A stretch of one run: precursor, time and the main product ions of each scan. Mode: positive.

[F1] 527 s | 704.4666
158.9663   18
184.0757   10
226.9561   49
349.1885   15
362.9203   5
365.1427   11
430.9258   5
670.4669   100
670.9686   85
671.4713   32
671.9785   5
681.4511   6
701.4072   11
701.5253   70
702.4046   5
702.4708   8
702.5312   33

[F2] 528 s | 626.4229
158.9687   1
226.9578   3
394.9722   2
413.9812   2
414.9869   1
415.9774   2
456.9970   2
457.9977   1
476.0003   2
477.0013   1
477.9940   2
478.9983   4
540.0170   3
541.0165   12
542.0151   2
559.0300   5
622.0396   4
623.0414   100
623.3944   2
624.0446   28
624.4300   2
626.4226   14

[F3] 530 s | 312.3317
88.0786   10
105.0361   8
149.0624   19
184.8934   3
310.3182   4
312.3313   100

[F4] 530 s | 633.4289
90.9817   3
101.0613   6
158.9663   5
184.8906   3
226.9559   23
608.0536   4
630.4272   9
631.4404   15
631.9247   5
633.4313   100

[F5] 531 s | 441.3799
95.0885   4
109.1036   4
135.1207   4
137.1348   3
149.0975   4
149.1325   3
161.1367   4
184.8909   4
189.1619   3
191.1831   6
203.1856   3
233.1947   4
235.1743   4
299.2471   3
424.3666   3
438.3542   8
438.4221   11
438.5106   13
439.3569   8
439.4192   4
439.5134   7
441.3796   100

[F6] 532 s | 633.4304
90.9794   6
101.0619   8
158.9678   12
184.8914   3
226.9548   29
362.9323   3
569.3266   3
608.0594   5
608.3887   5
608.7188   3
630.4160   5
630.9292   4
631.4376   16
633.4291   100

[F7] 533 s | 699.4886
117.0924   1
158.9686   1
175.1364   1
186.1271   1
226.9559   4
233.1779   1
252.8828   1
311.2999   2
313.1993   1
349.1896   2
371.2423   1
389.2598   1
447.2905   1
505.3433   1
563.3837   1
564.3865   1
670.4733   1
696.4570   2
696.9655   1
697.4870   2
697.9732   1
699.4882   100

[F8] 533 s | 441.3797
95.0884   3
107.0891   3
135.0851   3
135.1189   7
149.0984   4
149.1352   3
151.1172   3
163.1181   3
177.1667   3
184.8914   3
189.1640   3
191.1817   5
235.1721   5
287.2397   8
288.2400   3
389.1797   3
438.3676   4
438.4190   6
438.5073   7
439.4157   4
439.5113   7
441.3807   100

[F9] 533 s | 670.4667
226.9584   7
622.0391   4
652.0729   4
667.0948   7
667.4297   12
667.9387   4
668.4377   6
668.9011   3
670.4680   100

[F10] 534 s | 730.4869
89.0609   3
117.0934   2
177.1165   5
184.0771   12
226.9532   5
252.8827   4
320.8735   5
388.8584   3
414.3040   2
421.2443   2
699.4920   25
699.9890   22
700.4888   6
726.5200   2
726.8425   8
727.1887   4
727.4634   5
727.5375   4
727.8168   3
727.9585   3
728.5021   8
730.4897   100

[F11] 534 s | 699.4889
117.0927   1
175.1343   1
186.1261   1
226.9559   1
233.1792   1
311.3013   1
337.1111   1
349.1880   1
389.2538   1
447.3001   1
505.3438   1
563.3763   1
664.9513   1
697.4722   1
699.4883   100

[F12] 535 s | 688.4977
115.0778   2
117.0930   12
157.1064   3
157.1253   3
175.1358   10
186.1295   3
226.9559   3
233.1800   4
313.2043   2
331.2142   4
371.2476   3
389.2587   9
447.2993   10
448.3029   3
505.3436   8
563.3858   5
621.4299   3
655.4438   5
679.4696   4
685.4825   4
686.4624   100
686.9636   80

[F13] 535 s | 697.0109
117.0933   100
157.1056   44
157.1245   30
175.1371   100
186.1249   55
233.1794   71
311.3025   59
313.2028   30
331.2184   27
349.1883   30
371.2501   46
389.2527   45
447.2970   64
505.3434   91
563.3848   58
564.3896   27
621.4313   69
664.4513   55
664.9438   45
679.4697   49
693.4578   34
694.4518   31

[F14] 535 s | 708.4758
89.0641   2
108.0891   2
133.0882   3
144.0798   5
166.0940   2
175.1350   2
184.0794   2
226.9541   3
365.1409   8
366.1464   2
705.4382   6
705.9305   6
706.1628   6
706.4807   22
706.8392   2
708.4777   100

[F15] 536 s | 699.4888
117.0937   1
157.1079   1
175.1347   1
226.9553   1
331.2127   1
389.2585   1
447.3005   1
505.3417   1
563.3879   1
621.4277   1
664.4498   2
664.9450   1
679.4696   1
699.4888   100

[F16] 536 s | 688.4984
99.0848   3
115.0773   5
117.0931   11
157.1238   3
175.1362   9
233.1797   5
313.2040   4
331.2126   5
371.2465   4
389.2588   10
390.2619   4
447.3019   14
448.2990   3
505.3448   10
563.3837   9
564.3908   3
621.4340   7
655.9442   3
679.4695   5
685.4817   4
686.4630   100
686.9638   74

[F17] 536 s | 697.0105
115.0754   18
117.0937   71
175.1347   45
186.1284   37
233.1792   29
313.2065   24
331.2169   29
371.2453   18
389.2588   54
445.2850   17
447.2993   88
505.3437   49
563.3862   45
564.3859   26
621.4278   40
622.4315   21
664.4482   100
664.9496   74
665.4408   23
679.4704   45
680.4673   26
694.4602   19

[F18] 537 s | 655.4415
184.8945   2
216.9249   2
226.9549   1
305.1626   3
337.1101   9
338.1108   7
339.1170   2
447.2985   2
608.7256   1
619.4419   2
620.4172   4
621.4418   2
632.4355   4
632.9388   4
637.3998   2
652.0784   3
652.4266   5
652.7524   2
652.8675   2
652.9448   3
653.4452   5
655.4437   100

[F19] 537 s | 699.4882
117.0935   1
157.1073   1
175.1356   1
186.1275   1
226.9544   1
389.2590   1
447.3008   1
505.3459   1
563.3842   1
621.4279   1
664.4474   1
664.9556   1
679.4698   1
699.4885   100

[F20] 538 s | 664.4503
89.0624   2
133.0905   3
144.0777   2
158.9661   2
177.1116   2
184.0777   2
226.9531   2
525.2990   2
622.0345   3
639.3810   2
661.4006   3
661.4602   4
661.9080   2
661.9418   4
662.4534   7
664.4502   100

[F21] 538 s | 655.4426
87.0463   3
226.9572   3
305.1581   2
337.1097   18
338.1159   15
339.1138   4
399.2476   2
619.4323   3
620.4252   8
620.9211   8
621.4272   4
632.4394   4
632.9357   3
652.4304   9
652.9498   5
653.4441   6
655.4445   100

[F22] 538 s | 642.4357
133.0903   2
144.0792   3
177.1134   3
639.3911   4
639.4659   3
639.6732   2
639.9128   2
640.3959   1
640.4552   4
642.4349   100

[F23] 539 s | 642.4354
158.9643   3
184.8942   2
283.2679   2
576.3970   1
639.3915   4
639.4304   6
639.6713   3
640.4461   5
642.4351   100

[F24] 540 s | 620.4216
289.9471   5
291.9405   3
311.9535   3
329.9605   3
331.9604   10
351.9660   7
353.9622   4
393.9779   17
395.9763   4
411.9900   3
413.9812   14
415.9796   15
455.9933   21
457.9890   5
476.0008   24
477.9969   41
478.9956   3
540.0134   100
541.0165   13
558.0251   34
559.0306   4
620.4221   57

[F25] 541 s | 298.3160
71.0861   4
184.8929   16
296.2975   4
298.3155   100

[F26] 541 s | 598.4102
89.0631   1
133.0881   3
158.9688   3
177.1096   1
226.9534   3
377.2230   2
595.3610   4
595.4440   2
596.3907   1
596.4238   2
598.4086   100

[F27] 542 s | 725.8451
117.0918   2
186.1277   4
226.9545   2
380.2553   2
389.2614   3
409.2676   2
438.2988   5
447.2954   2
467.3205   3
496.3388   4
525.3581   5
545.3751   2
563.3846   2
583.4006   3
602.4816   4
621.4273   2
679.4518   3
722.4763   3
722.8127   4
723.4995   6
724.1674   2
725.8439   100

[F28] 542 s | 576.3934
133.0900   3
158.9667   3
261.1172   3
337.1117   9
365.1450   3
473.2807   3
573.3552   2
573.3889   3
574.3815   2
576.3954   100

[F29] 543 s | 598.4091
89.0623   3
90.9802   3
158.9679   5
162.9099   3
184.8918   6
226.9576   10
595.3616   4
595.4172   3
595.8754   3
596.4225   4
598.4075   100

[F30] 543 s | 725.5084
117.0935   6
175.1353   3
215.1502   3
389.2508   3
409.2788   6
438.2948   5
447.2983   4
467.3166   5
496.3390   5
505.3446   3
525.8655   3
554.3801   5
563.3832   5
602.4864   6
621.4291   4
679.4685   3
722.4872   5
722.8143   6
723.1464   4
723.4011   3
723.4868   9
725.5088   100

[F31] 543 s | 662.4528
101.0603   3
158.9685   4
226.9553   4
252.8806   8
320.8709   8
388.8669   3
622.0303   4
658.9390   17
659.4503   12
659.5180   7
659.9316   6
660.4531   5
660.5218   3
662.4516   100

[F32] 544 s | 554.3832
89.0594   2
131.0750   2
133.0870   2
158.9664   2
177.1154   2
184.8939   2
216.9258   4
226.9556   5
437.2737   2
551.3969   2
551.6392   6
552.3484   3
552.3967   4
554.3796   100

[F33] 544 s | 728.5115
117.0926   2
158.9671   1
252.8790   1
320.8665   1
389.2580   1
447.3016   1
563.3860   2
602.4861   2
699.4992   1
724.4789   1
724.9823   13
725.5095   66
725.7444   2
725.8453   67
725.9422   1
725.9789   2
726.1777   55
726.4377   1
726.5124   27
726.6147   1
726.8447   11
728.5088   100

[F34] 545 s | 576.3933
261.1153   7
337.1109   19
365.1374   6
573.3605   9
574.4026   8
576.3980   100

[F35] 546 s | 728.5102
117.0914   1
157.1040   1
175.1360   1
186.1296   1
233.1788   1
313.2049   1
389.2534   1
447.2990   1
505.3454   1
563.3876   1
621.4332   1
622.4270   1
679.4646   1
724.9789   5
725.3804   1
725.5087   26
725.8453   26
725.9849   1
726.1794   19
726.5092   9
726.8450   4
728.5095   100

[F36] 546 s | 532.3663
158.9661   8
184.8919   8
226.9579   5
530.3829   7
532.3679   100

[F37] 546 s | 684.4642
184.0719   2
216.9269   1
226.9515   1
621.4262   2
661.4555   4
661.9671   4
662.4537   2
666.2078   1
680.4515   1
680.9506   7
681.4540   9
681.9519   3
682.4541   2
682.5368   2
682.9547   1
684.4654   100

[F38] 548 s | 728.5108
117.0932   1
157.1071   1
175.1353   1
186.1272   1
233.1781   1
389.2572   1
447.3001   1
505.3448   1
563.3840   1
621.4261   1
622.4303   1
679.4719   1
724.9819   1
725.5096   12
725.8436   13
726.1790   9
726.5129   5
726.8448   2
728.5098   100

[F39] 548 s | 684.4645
99.0831   2
115.0745   2
226.9555   2
613.3586   1
621.4215   3
661.4623   6
661.9628   5
662.4591   1
662.9649   1
680.9546   15
681.4532   10
681.9606   4
682.4562   3
684.4657   100

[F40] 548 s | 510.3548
90.9776   5
184.8934   7
508.3717   4
508.4941   4
508.5893   100
510.3601   24

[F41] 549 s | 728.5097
117.0926   1
175.1374   1
186.1281   1
389.2573   1
447.2990   1
505.3434   1
563.3867   1
621.4319   1
679.4731   1
724.9780   1
725.5097   6
725.8432   9
726.1774   6
726.5116   3
726.8458   1
728.5099   100

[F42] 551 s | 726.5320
115.0784   19
117.0937   80
157.1077   38
157.1242   26
175.1356   64
186.1274   36
233.1798   27
313.2032   38
320.8719   19
331.2143   25
389.2551   76
390.2623   23
438.2972   21
447.3017   93
505.3426   100
506.3427   20
563.3828   88
621.4258   69
622.4307   23
679.4733   67
724.4774   68
724.9816   45

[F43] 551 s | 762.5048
158.9663   1
184.0751   7
184.8904   1
216.9254   4
226.9552   7
352.9055   2
725.4838   2
727.4910   2
728.1998   1
728.3606   2
728.5100   100
728.9008   2
729.0136   85
729.3887   2
729.5138   48
729.7178   2
730.0165   17
730.1381   1
730.5173   6
737.4956   2
759.5790   2
760.5890   3

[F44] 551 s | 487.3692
90.9781   5
158.9667   12
216.9249   6
226.9560   6
487.3660   100

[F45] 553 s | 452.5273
184.8938   5
452.5258   100

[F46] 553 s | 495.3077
90.9781   4
158.9667   4
184.8916   3
226.9570   4
242.8507   2
493.3390   3
493.6780   2
495.3077   100

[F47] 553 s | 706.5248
99.0812   25
108.0882   31
115.0768   32
117.0937   50
137.1094   15
158.9683   46
184.0743   17
226.9553   100
233.0828   24
233.1786   29
362.9342   20
365.1429   59
495.3003   18
505.3413   15
702.7927   20
702.9775   37
703.1270   61
703.4627   62
703.5356   26
703.7960   16
703.9968   16
704.4767   19

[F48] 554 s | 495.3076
90.9785   2
158.9678   4
184.8934   4
226.9524   4
242.8552   1
493.3314   2
493.6711   1
495.3073   100

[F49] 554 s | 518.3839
90.9776   2
158.9653   2
184.8941   3
185.8928   2
244.8493   1
249.0740   2
305.1354   19
306.1389   6
361.1992   100
362.2029   15
363.2091   2
417.2622   43
418.2657   16
419.2706   2
451.3811   6
473.3274   25
474.3284   8
516.3663   2

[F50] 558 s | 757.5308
117.0932   1
157.1053   1
175.1355   1
184.0769   1
186.1289   1
216.9258   1
226.9553   1
233.1778   1
331.2162   1
389.2584   1
447.2995   1
505.3402   1
563.3801   1
621.4252   1
679.4705   1
737.5120   1
753.9936   1
754.5111   1
755.5242   1
757.5314   100

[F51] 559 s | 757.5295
117.0921   1
175.1356   1
186.1285   1
233.1797   1
389.2561   1
447.2974   1
505.3382   1
563.3806   1
621.4259   1
679.4657   1
754.5103   1
757.5301   100

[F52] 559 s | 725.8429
157.1062   2
226.9534   1
320.8692   1
371.2466   2
380.2510   3
389.2484   2
409.2726   2
438.2998   2
447.2957   2
467.3142   2
496.3405   3
496.8431   1
505.3406   2
525.3586   2
583.4035   2
621.4333   1
679.4642   2
722.4760   1
722.8228   1
723.4037   2
723.5080   1
725.8435   100

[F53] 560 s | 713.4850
87.0443   2
108.0874   2
115.0775   2
117.0929   4
175.1351   2
226.9541   5
233.1796   4
389.2592   2
409.2745   4
438.2958   3
447.2993   4
467.3152   3
496.3352   2
505.3378   3
563.3873   3
621.4293   2
690.4878   3
690.9828   4
709.9807   3
710.4800   3
711.5223   2
713.4849   100

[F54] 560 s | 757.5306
117.0928   1
157.1060   1
175.1355   1
186.1270   1
233.1796   1
389.2551   1
447.2995   1
505.3397   1
563.3846   1
621.4303   1
679.4689   1
737.5139   1
757.5304   100

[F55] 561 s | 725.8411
99.0825   1
186.1277   2
226.9552   2
252.8778   1
320.8707   1
389.2571   2
409.2731   2
438.2970   3
438.7959   2
447.2992   2
467.3141   3
467.8244   2
496.3406   3
505.3372   1
525.3627   2
554.3793   1
563.3854   2
621.4315   2
679.4698   2
722.4814   2
722.8130   2
725.8445   100

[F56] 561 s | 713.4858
99.0835   3
108.0866   4
117.0931   5
175.1369   4
226.9533   5
233.1783   3
342.2273   3
389.2555   7
429.2919   3
438.2914   3
447.2973   6
467.3145   3
496.3437   6
505.3445   5
525.3575   4
563.3846   5
621.4274   5
690.4837   4
690.9784   4
709.9778   4
710.4903   5
713.4861   100

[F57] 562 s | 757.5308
117.0929   1
157.1062   1
175.1361   1
186.1266   1
389.2571   1
447.2991   1
505.3411   1
563.3849   1
621.4290   1
679.4686   1
737.5129   1
757.5311   100

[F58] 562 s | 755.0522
117.0935   70
157.1067   40
157.1243   29
175.1361   62
186.1287   48
233.1792   45
313.2042   29
331.2145   33
389.2584   91
447.2982   100
448.3044   31
505.3434   95
563.3824   100
564.3901   25
621.4287   79
622.4288   24
679.4689   63
737.5159   39
738.5187   26
751.5303   49
752.5306   33
753.4977   27

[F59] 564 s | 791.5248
226.9537   4
320.8700   1
365.1400   2
467.3175   2
496.3322   2
496.8459   1
505.3450   1
525.3635   2
605.5594   2
679.4764   1
756.5318   2
757.0248   1
757.3702   1
757.5312   100
757.9274   2
758.0329   80
758.2674   1
758.5330   46
759.0355   16
759.5366   3
788.5428   2
789.5206   1

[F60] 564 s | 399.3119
129.9878   6
184.8921   7
396.4616   8
397.4707   5
399.3139   100

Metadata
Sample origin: Homo sapiens
Acquired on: impact
Material: feces
Method: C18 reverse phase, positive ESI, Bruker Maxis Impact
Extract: methanol-water (1:1)
Clinical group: healthy
Project: SEED Grants - - Fecal
Tags: GNPS, SEED Grants, Metabolomics, Fecal
